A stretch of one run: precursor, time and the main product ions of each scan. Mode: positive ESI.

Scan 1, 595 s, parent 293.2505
strong (>30%): 226.9513
medium (5-30%): 88.0609 100.0745 140.1069 142.1232 158.9622 160.1301 273.2213 279.2341 291.1388 291.2235
weak (<5%): 123.0408 158.1131 163.0552 250.9109

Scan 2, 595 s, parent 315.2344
strong (>30%): 120.0050 186.1215 212.1307 249.9190 311.2337 312.3615 313.0230 313.0618 313.2107 313.3206 313.3611
medium (5-30%): 214.1380 222.1224 313.2730

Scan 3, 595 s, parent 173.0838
strong (>30%): 145.0847 158.0981

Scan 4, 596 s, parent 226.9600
strong (>30%): 158.9632
medium (5-30%): 90.9752 117.0372 134.9870 143.9579 157.0714 185.1021 186.1051 198.1117 210.1270 212.0206 213.1230 214.0332 225.0768 225.1335
weak (<5%): 159.1155

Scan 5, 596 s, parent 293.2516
strong (>30%): 158.9642 160.1322 226.9488
medium (5-30%): 96.0763 124.0826 158.1181 159.1205 161.1374 162.1366 207.0865 211.9423 222.9891 234.1093 273.2187 274.2242
weak (<5%): 160.8571 275.2253

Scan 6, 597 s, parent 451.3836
strong (>30%): 226.9574 249.9412 257.0629 271.9738 303.1328 314.2107 317.1982 317.8967 321.2831 381.2938 382.3026 383.3166 404.2817 419.2609 445.8549 449.2003 449.2523 449.3658

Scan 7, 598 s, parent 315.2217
strong (>30%): 315.2260
medium (5-30%): 156.1030 249.9223 269.2766 269.8646 297.1622 313.1605 313.2154 313.3278
weak (<5%): 241.9622

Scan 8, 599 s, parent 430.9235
strong (>30%): 226.9519
medium (5-30%): 158.9698 227.9512 229.2307 294.9482 295.0807 305.0658 320.8627 362.9280 362.9782 363.9266 365.1461 389.2770 415.2010 428.3123 429.2491 429.2784 429.3188

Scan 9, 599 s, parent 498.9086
strong (>30%): 226.9518 362.9266
medium (5-30%): 90.9754 158.9609 227.1912 243.1152 252.8787 291.1494 294.9383 296.9842 388.8688 415.1565 430.9171 439.0749 464.7350 496.1635 497.1923 497.3343

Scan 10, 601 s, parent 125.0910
strong (>30%): 94.0548 107.0642 109.0956 123.0986
medium (5-30%): 107.1033

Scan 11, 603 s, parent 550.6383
strong (>30%): 298.3460 481.2612 510.4429 519.8726
medium (5-30%): 174.0826 296.3330 299.3616 305.1420 313.1958 348.2808 350.3075 381.2897 391.7894 399.1850 515.8292 532.8554 547.3690 547.4732

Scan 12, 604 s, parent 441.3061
strong (>30%): 272.0985 286.2739 289.1461 311.1181 335.1137 354.3374 359.2083 371.1623 372.1485 375.1216 380.3928 389.1747 400.2352 422.4245 438.2953 438.4949 438.8120 439.5042

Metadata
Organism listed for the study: Homo sapiens
Instrument: maXis
Preparation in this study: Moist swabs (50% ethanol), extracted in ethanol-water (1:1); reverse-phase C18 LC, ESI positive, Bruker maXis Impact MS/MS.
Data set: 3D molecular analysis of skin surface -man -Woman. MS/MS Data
